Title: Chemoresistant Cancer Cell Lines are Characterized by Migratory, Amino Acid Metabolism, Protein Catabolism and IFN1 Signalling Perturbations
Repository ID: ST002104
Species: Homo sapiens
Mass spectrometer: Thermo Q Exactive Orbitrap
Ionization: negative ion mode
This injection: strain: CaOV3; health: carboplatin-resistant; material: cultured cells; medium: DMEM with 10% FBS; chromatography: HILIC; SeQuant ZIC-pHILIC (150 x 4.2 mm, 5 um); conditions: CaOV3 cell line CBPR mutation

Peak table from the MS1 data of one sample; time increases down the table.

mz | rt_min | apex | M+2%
281.8902 | 15.23 | 1.4e6 | -
570.7250 | 15.23 | 1.2e6 | -
495.8733 | 15.23 | 1.1e6 | -
383.8096 | 15.23 | 1.0e6 | -
102.0558 | 15.23 | 1.0e6 | -
489.8571 | 15.23 | 9.8e5 | -
439.8542 | 15.23 | 9.8e5 | -
333.9479 | 15.23 | 9.7e5 | -
387.8162 | 15.23 | 9.7e5 | -
411.8210 | 15.23 | 7.8e5 | -
384.8081 | 15.23 | 6.9e5 | -
319.9214 | 15.23 | 6.8e5 | -
547.8185 | 15.23 | 6.2e5 | -
426.3361 | 15.23 | 6.2e5 | -
578.7414 | 15.23 | 5.9e5 | -
321.9186 | 15.23 | 5.8e5 | -
499.8110 | 15.23 | 5.8e5 | -
672.6953 | 15.23 | 5.7e5 | -
160.9410 | 15.25 | 4.0e6 | -
160.0612 | 15.25 | 3.8e6 | -
202.8860 | 15.25 | 3.6e6 | -
634.6983 | 15.25 | 1.8e6 | -
584.6969 | 15.25 | 1.5e6 | -
393.7911 | 15.25 | 1.3e6 | -
506.7541 | 15.25 | 1.1e6 | -
692.6578 | 15.25 | 9.2e5 | -
437.7911 | 15.25 | 9.2e5 | -
477.9068 | 15.25 | 8.5e5 | -
399.7659 | 15.25 | 7.7e5 | -
684.6446 | 15.25 | 7.3e5 | -
532.7118 | 15.25 | 7.3e5 | -
282.8740 | 15.25 | 6.9e5 | -
528.7340 | 15.26 | 3.7e6 | -
462.7630 | 15.26 | 3.7e6 | -
242.8784 | 15.26 | 2.5e6 | -
446.7729 | 15.26 | 1.5e6 | -
614.7350 | 15.26 | 1.1e6 | -
636.6963 | 15.26 | 1.0e6 | -
182.0431 | 15.26 | 1.0e6 | -
524.7203 | 15.26 | 9.6e5 | -
412.7887 | 15.26 | 9.3e5 | -
509.7085 | 15.26 | 8.6e5 | -
448.7949 | 15.26 | 8.3e5 | -
442.7667 | 15.26 | 8.0e5 | -
388.7850 | 15.26 | 7.9e5 | -
444.7757 | 15.26 | 7.5e5 | -
694.6537 | 15.26 | 7.0e5 | -
576.6808 | 15.26 | 5.8e5 | -
300.8370 | 15.28 | 3.3e6 | -
530.7322 | 15.28 | 2.0e6 | -
445.7746 | 15.28 | 1.7e6 | -
392.7930 | 15.28 | 1.5e6 | -
369.7883 | 15.28 | 1.4e6 | -
632.7027 | 15.28 | 1.3e6 | -
626.6851 | 15.28 | 1.2e6 | -
475.7528 | 15.28 | 1.1e6 | -
533.7109 | 15.28 | 9.6e5 | -
232.0100 | 15.28 | 9.3e5 | -
302.5331 | 15.28 | 8.6e5 | -
359.8064 | 15.28 | 8.6e5 | -
686.6435 | 15.28 | 8.3e5 | -
624.6892 | 15.28 | 8.1e5 | -
501.7240 | 15.28 | 8.0e5 | -
674.6924 | 15.28 | 7.8e5 | -
390.7831 | 15.28 | 7.4e5 | -
564.7124 | 15.28 | 7.3e5 | -
495.7478 | 15.28 | 6.8e5 | -
510.7075 | 15.28 | 6.6e5 | -
470.7461 | 15.28 | 6.4e5 | -
414.7851 | 15.28 | 6.0e5 | -
628.0549 | 15.28 | 5.8e5 | -
526.7370 | 15.30 | 3.1e6 | -
586.6923 | 15.30 | 2.8e6 | -
522.7195 | 15.30 | 2.6e6 | -
464.7603 | 15.30 | 2.6e6 | -
520.7216 | 15.30 | 2.4e6 | -
406.8007 | 15.30 | 2.1e6 | -
588.6900 | 15.30 | 2.1e6 | -
568.7259 | 15.30 | 1.7e6 | -
518.7258 | 15.30 | 1.4e6 | -
451.7498 | 15.30 | 1.4e6 | -
646.6494 | 15.30 | 1.1e6 | -
424.7386 | 15.30 | 1.0e6 | -
417.7653 | 15.30 | 1.0e6 | -
504.7305 | 15.30 | 9.8e5 | -
503.7330 | 15.30 | 9.8e5 | -
197.9078 | 15.30 | 9.3e5 | -
484.7231 | 15.30 | 8.7e5 | -
443.7654 | 15.30 | 8.6e5 | -
210.0281 | 15.30 | 8.5e5 | -
640.6336 | 15.30 | 8.0e5 | -
436.7913 | 15.30 | 7.9e5 | -
546.7243 | 15.30 | 7.6e5 | -
446.7987 | 15.30 | 6.6e5 | -
429.7439 | 15.30 | 6.3e5 | -
538.6871 | 15.31 | 4.0e6 | -
358.7948 | 15.31 | 3.2e6 | -
412.7606 | 15.31 | 3.0e6 | -
416.7536 | 15.31 | 2.9e6 | -
540.6842 | 15.31 | 2.7e6 | -
478.7319 | 15.31 | 2.7e6 | -
536.6914 | 15.31 | 2.0e6 | -
578.6777 | 15.31 | 1.9e6 | -
644.6517 | 15.31 | 1.8e6 | -
580.6764 | 15.31 | 1.7e6 | -
398.7672 | 15.31 | 1.4e6 | -
400.7884 | 15.31 | 1.2e6 | -
542.6836 | 15.31 | 1.2e6 | -
320.8004 | 15.31 | 1.2e6 | -
457.7247 | 15.31 | 1.2e6 | -
427.7469 | 15.31 | 1.1e6 | -
534.7097 | 15.31 | 1.1e6 | -
452.7471 | 15.31 | 1.1e6 | -
600.6399 | 15.31 | 1.0e6 | -
447.7432 | 15.31 | 1.0e6 | -
393.7625 | 15.31 | 1.0e6 | -
397.7687 | 15.31 | 1.0e6 | -
368.7887 | 15.31 | 1.0e6 | -
516.7064 | 15.31 | 1.0e6 | -
477.7198 | 15.31 | 1.0e6 | -
704.6061 | 15.31 | 9.6e5 | -
456.7249 | 15.31 | 9.3e5 | -
471.7446 | 15.31 | 9.2e5 | -
642.6539 | 15.31 | 8.6e5 | -
419.7625 | 15.31 | 8.0e5 | -
506.6972 | 15.31 | 7.5e5 | -
262.8418 | 15.31 | 6.6e5 | -
446.7437 | 15.31 | 6.6e5 | -
500.7233 | 15.31 | 6.5e5 | -
553.7044 | 15.31 | 6.5e5 | -
499.7216 | 15.31 | 6.2e5 | -
414.7572 | 15.33 | 4.2e6 | -
136.9143 | 15.33 | 3.1e6 | -
474.7130 | 15.33 | 3.0e6 | 54
472.7164 | 15.33 | 2.8e6 | -
532.6716 | 15.33 | 2.6e6 | -
598.6431 | 15.33 | 2.4e6 | -
596.6462 | 15.33 | 2.2e6 | -
436.7178 | 15.33 | 2.2e6 | -
534.6690 | 15.33 | 1.8e6 | -
638.6351 | 15.33 | 1.6e6 | -
636.6372 | 15.33 | 1.6e6 | -
656.6019 | 15.33 | 1.4e6 | -
515.6846 | 15.33 | 1.4e6 | -
453.7179 | 15.33 | 1.4e6 | -
654.6053 | 15.33 | 1.3e6 | -
428.7451 | 15.33 | 1.2e6 | -
422.7419 | 15.33 | 1.2e6 | -
458.7478 | 15.33 | 1.1e6 | -
452.7185 | 15.33 | 1.0e6 | -
486.7042 | 15.33 | 1.0e6 | -
470.7201 | 15.33 | 1.0e6 | -
510.6738 | 15.33 | 1.0e6 | -
395.7595 | 15.33 | 9.9e5 | -
574.6661 | 15.33 | 9.8e5 | -
511.6740 | 15.33 | 9.6e5 | -
454.7164 | 15.33 | 9.4e5 | -
528.6762 | 15.33 | 9.0e5 | -
404.7424 | 15.33 | 8.6e5 | -
418.7528 | 15.33 | 8.2e5 | -
498.7167 | 15.33 | 7.5e5 | -
405.7405 | 15.33 | 5.8e5 | -
218.0197 | 15.33 | 5.7e5 | -
372.7675 | 15.34 | 4.3e6 | -
490.6816 | 15.34 | 4.2e6 | 99
550.6375 | 15.34 | 3.9e6 | -
548.6409 | 15.34 | 3.5e6 | -
430.7264 | 15.34 | 2.5e6 | -
494.6760 | 15.34 | 2.4e6 | -
608.5968 | 15.34 | 2.3e6 | -
530.6739 | 15.34 | 2.1e6 | -
606.5995 | 15.34 | 2.0e6 | -
552.6343 | 15.34 | 1.9e6 | -
461.7022 | 15.34 | 1.8e6 | -
462.7011 | 15.34 | 1.8e6 | -
488.6842 | 15.34 | 1.5e6 | -
457.6958 | 15.34 | 1.5e6 | -
378.7590 | 15.34 | 1.5e6 | -
429.7151 | 15.34 | 1.3e6 | -
668.5514 | 15.34 | 1.3e6 | -
666.5541 | 15.34 | 1.2e6 | -
423.7406 | 15.34 | 1.1e6 | -
403.7436 | 15.34 | 1.1e6 | -
463.6998 | 15.34 | 1.1e6 | -
520.6609 | 15.34 | 1.0e6 | -
521.6573 | 15.34 | 1.0e6 | -
487.6731 | 15.34 | 1.0e6 | -
664.5543 | 15.34 | 9.8e5 | -
431.7241 | 15.34 | 9.6e5 | -
554.6286 | 15.34 | 9.5e5 | -
519.6575 | 15.34 | 7.4e5 | -
97.9776 | 15.34 | 6.9e5 | -
426.7067 | 15.36 | 3.7e6 | -
484.6652 | 15.36 | 3.6e6 | -
542.6231 | 15.36 | 2.9e6 | -
482.6674 | 15.36 | 2.3e6 | -
428.7026 | 15.36 | 1.7e6 | -
459.6930 | 15.36 | 1.6e6 | -
621.5442 | 15.36 | 1.3e6 | -
466.6764 | 15.36 | 1.2e6 | -
517.6507 | 15.36 | 1.1e6 | -
516.6519 | 15.36 | 1.0e6 | -
648.5841 | 15.36 | 9.4e5 | -
480.6709 | 15.36 | 9.2e5 | -
820.4432 | 15.36 | 9.0e5 | -
527.6327 | 15.36 | 8.9e5 | -
602.5806 | 15.36 | 8.9e5 | -
94.9189 | 15.36 | 7.4e5 | -
547.6315 | 15.36 | 6.9e5 | -
424.7100 | 15.37 | 3.6e6 | -
364.7543 | 15.37 | 3.3e6 | -
312.7870 | 15.37 | 2.9e6 | -
619.5466 | 15.37 | 2.1e6 | -
370.7439 | 15.37 | 2.1e6 | -
422.7133 | 15.37 | 2.1e6 | -
486.6628 | 15.37 | 1.9e6 | -
647.5278 | 15.37 | 1.6e6 | -
589.5695 | 15.37 | 1.5e6 | -
677.5054 | 15.37 | 1.1e6 | -
736.4617 | 15.37 | 1.1e6 | -
598.5860 | 15.37 | 7.2e5 | -
792.9404 | 15.37 | 6.2e5 | -
970.2929 | 15.37 | 6.1e5 | -
372.7440 | 15.37 | 6.0e5 | -
564.5838 | 15.39 | 3.8e6 | -
796.4181 | 15.39 | 3.5e6 | -
798.4144 | 15.39 | 2.2e6 | -
622.5426 | 15.39 | 1.9e6 | -
793.4625 | 15.39 | 1.6e6 | -
547.7212 | 15.39 | 1.3e6 | -
487.7651 | 15.39 | 1.1e6 | -
600.5823 | 15.39 | 1.1e6 | -
205.8864 | 15.39 | 1.1e6 | -
385.7160 | 15.39 | 9.6e5 | -
592.5643 | 15.39 | 9.6e5 | -
644.5729 | 15.39 | 9.4e5 | -
501.6700 | 15.39 | 8.8e5 | -
785.4692 | 15.39 | 8.2e5 | -
203.8893 | 15.39 | 8.1e5 | -
618.0675 | 15.39 | 7.8e5 | -
709.4803 | 15.39 | 7.0e5 | -
624.5393 | 15.39 | 5.9e5 | -
440.6777 | 15.40 | 3.4e6 | -
792.4221 | 15.40 | 3.1e6 | -
789.4650 | 15.40 | 2.5e6 | -
784.5131 | 15.40 | 2.4e6 | -
492.7206 | 15.40 | 2.1e6 | -
787.4675 | 15.40 | 2.0e6 | -
557.6332 | 15.40 | 1.9e6 | -
556.5954 | 15.40 | 1.9e6 | -
786.5114 | 15.40 | 1.8e6 | -
474.6508 | 15.40 | 1.6e6 | -
680.5013 | 15.40 | 1.4e6 | -
790.4243 | 15.40 | 1.4e6 | -
533.6082 | 15.40 | 1.2e6 | -
642.5752 | 15.40 | 9.6e5 | -
435.7215 | 15.40 | 8.3e5 | -
646.5278 | 15.40 | 7.4e5 | -
534.6061 | 15.40 | 7.3e5 | -
706.4843 | 15.40 | 7.1e5 | -
493.6481 | 15.40 | 7.0e5 | -
470.6957 | 15.40 | 6.7e5 | -
652.5216 | 15.40 | 6.6e5 | -
476.6471 | 15.40 | 6.3e5 | -
613.1123 | 15.40 | 6.2e5 | -
381.7592 | 15.40 | 6.2e5 | -
615.5907 | 15.40 | 6.1e5 | -
791.4637 | 15.42 | 3.1e6 | -
498.6355 | 15.42 | 2.4e6 | -
540.6252 | 15.42 | 2.1e6 | -
495.6811 | 15.42 | 2.0e6 | -
678.5042 | 15.42 | 2.0e6 | -
274.7915 | 15.42 | 1.8e6 | -
332.7499 | 15.42 | 1.7e6 | -
439.7192 | 15.42 | 1.7e6 | -
494.7183 | 15.42 | 1.5e6 | -
553.6396 | 15.42 | 1.5e6 | -
490.7231 | 15.42 | 1.5e6 | -
473.6521 | 15.42 | 1.4e6 | -
543.7265 | 15.42 | 1.3e6 | -
532.6095 | 15.42 | 1.2e6 | -
776.5971 | 15.42 | 1.1e6 | -
772.6016 | 15.42 | 9.3e5 | -
617.0688 | 15.42 | 9.0e5 | -
464.6689 | 15.42 | 7.8e5 | -
468.7007 | 15.42 | 7.7e5 | -
822.4437 | 15.42 | 7.3e5 | -
705.4871 | 15.42 | 6.4e5 | -
483.7715 | 15.42 | 5.7e5 | -
794.4204 | 15.43 | 4.1e6 | -
506.6253 | 15.43 | 3.7e6 | -
620.5454 | 15.43 | 3.6e6 | -
132.0299 | 15.43 | 3.5e6 | -
499.6745 | 15.43 | 1.9e6 | -
779.5546 | 15.43 | 1.7e6 | -
782.5158 | 15.43 | 1.7e6 | -
531.6104 | 15.43 | 1.5e6 | -
781.5526 | 15.43 | 1.4e6 | -
548.6825 | 15.43 | 1.4e6 | -
774.5990 | 15.43 | 1.3e6 | -
800.4120 | 15.43 | 1.1e6 | -
508.6223 | 15.43 | 1.1e6 | -
788.5069 | 15.43 | 1.0e6 | -
783.5488 | 15.43 | 8.5e5 | -
738.4603 | 15.43 | 7.6e5 | -
778.5947 | 15.43 | 6.3e5 | -
538.7717 | 15.43 | 6.3e5 | -
207.8835 | 15.43 | 5.9e5 | -
269.9290 | 15.43 | 5.9e5 | -
551.7144 | 15.43 | 5.8e5 | -
615.0708 | 15.43 | 5.7e5 | -
546.6843 | 15.43 | 5.5e5 | -
618.5478 | 15.45 | 3.4e6 | -
550.6797 | 15.45 | 2.6e6 | -
448.6669 | 15.45 | 2.5e6 | -
648.5264 | 15.45 | 1.8e6 | -
390.7087 | 15.45 | 1.6e6 | -
189.9884 | 15.45 | 1.3e6 | -
530.6133 | 15.45 | 1.2e6 | -
617.5489 | 15.45 | 1.1e6 | -
441.7147 | 15.45 | 9.2e5 | -
549.7177 | 15.45 | 9.1e5 | -
92.9214 | 15.45 | 7.7e5 | -
247.9469 | 15.45 | 6.2e5 | -
682.4984 | 15.45 | 5.9e5 | -
329.8845 | 15.45 | 5.7e5 | -
555.6368 | 15.46 | 2.5e6 | -
497.6789 | 15.46 | 2.5e6 | -
552.6769 | 15.46 | 2.3e6 | -
501.6330 | 15.46 | 2.0e6 | -
544.6212 | 15.46 | 1.8e6 | -
566.5806 | 15.46 | 1.4e6 | -
559.6290 | 15.46 | 1.1e6 | -
434.7624 | 15.46 | 1.0e6 | -
646.5764 | 15.46 | 9.4e5 | -
475.6493 | 15.46 | 8.1e5 | -
529.6151 | 15.46 | 8.1e5 | -
854.3768 | 15.46 | 7.9e5 | -
352.7822 | 15.46 | 7.4e5 | -
214.0480 | 15.46 | 6.8e5 | -
818.4447 | 15.46 | 5.9e5 | -
503.6308 | 15.48 | 2.2e6 | -
676.5060 | 15.48 | 1.8e6 | -
472.6545 | 15.48 | 1.3e6 | -
777.5568 | 15.48 | 1.3e6 | -
437.7218 | 15.48 | 1.1e6 | -
588.5708 | 15.48 | 9.9e5 | -
707.4833 | 15.48 | 9.4e5 | -
485.7680 | 15.48 | 8.7e5 | -
542.7654 | 15.48 | 8.3e5 | -
496.7155 | 15.48 | 7.1e5 | -
619.0667 | 15.48 | 6.4e5 | -
610.6376 | 15.48 | 6.2e5 | -
545.7234 | 15.49 | 1.8e6 | -
649.5250 | 15.49 | 1.6e6 | -
591.5661 | 15.49 | 1.4e6 | -
650.5232 | 15.49 | 1.3e6 | -
554.6741 | 15.49 | 1.2e6 | -
559.5915 | 15.49 | 1.1e6 | -
432.7648 | 15.49 | 1.1e6 | -
679.5024 | 15.49 | 9.4e5 | -
734.4654 | 15.49 | 8.7e5 | -
505.6272 | 15.49 | 8.1e5 | -
471.6554 | 15.49 | 8.1e5 | -
436.7600 | 15.49 | 7.7e5 | -
489.7625 | 15.49 | 7.6e5 | -
775.5595 | 15.49 | 7.3e5 | -
614.5905 | 15.49 | 7.1e5 | -
463.6701 | 15.49 | 6.7e5 | -
780.5170 | 15.49 | 6.3e5 | -
92.9171 | 15.49 | 5.5e5 | -
491.7591 | 15.49 | 5.5e5 | -
156.8774 | 15.51 | 2.0e6 | -
616.5494 | 15.51 | 1.5e6 | -
590.5676 | 15.51 | 1.2e6 | -
148.9797 | 15.51 | 9.5e5 | -
131.0459 | 15.51 | 9.3e5 | -
612.5887 | 15.51 | 8.6e5 | -
456.6972 | 15.51 | 7.5e5 | -
203.0087 | 15.51 | 7.2e5 | -
769.6442 | 15.51 | 5.7e5 | -
540.7683 | 15.52 | 1.1e6 | -
563.5849 | 15.52 | 9.6e5 | -
538.6296 | 15.52 | 7.6e5 | -
465.6690 | 15.52 | 5.8e5 | -
708.4805 | 15.54 | 8.5e5 | -
651.5223 | 15.54 | 8.5e5 | -
674.5122 | 15.54 | 8.3e5 | -
549.6379 | 15.54 | 7.2e5 | -
669.5215 | 15.54 | 5.9e5 | -
787.9889 | 15.54 | 5.9e5 | -
587.5723 | 15.54 | 5.6e5 | -
458.6943 | 15.55 | 1.7e6 | -
196.8699 | 15.55 | 7.7e5 | -
369.7590 | 15.55 | 6.0e5 | -
214.8360 | 15.57 | 4.5e6 | -
178.9070 | 15.57 | 2.4e6 | -
467.6767 | 15.57 | 1.5e6 | -
534.6693 | 15.57 | 1.3e6 | -
438.6977 | 15.57 | 7.0e5 | -
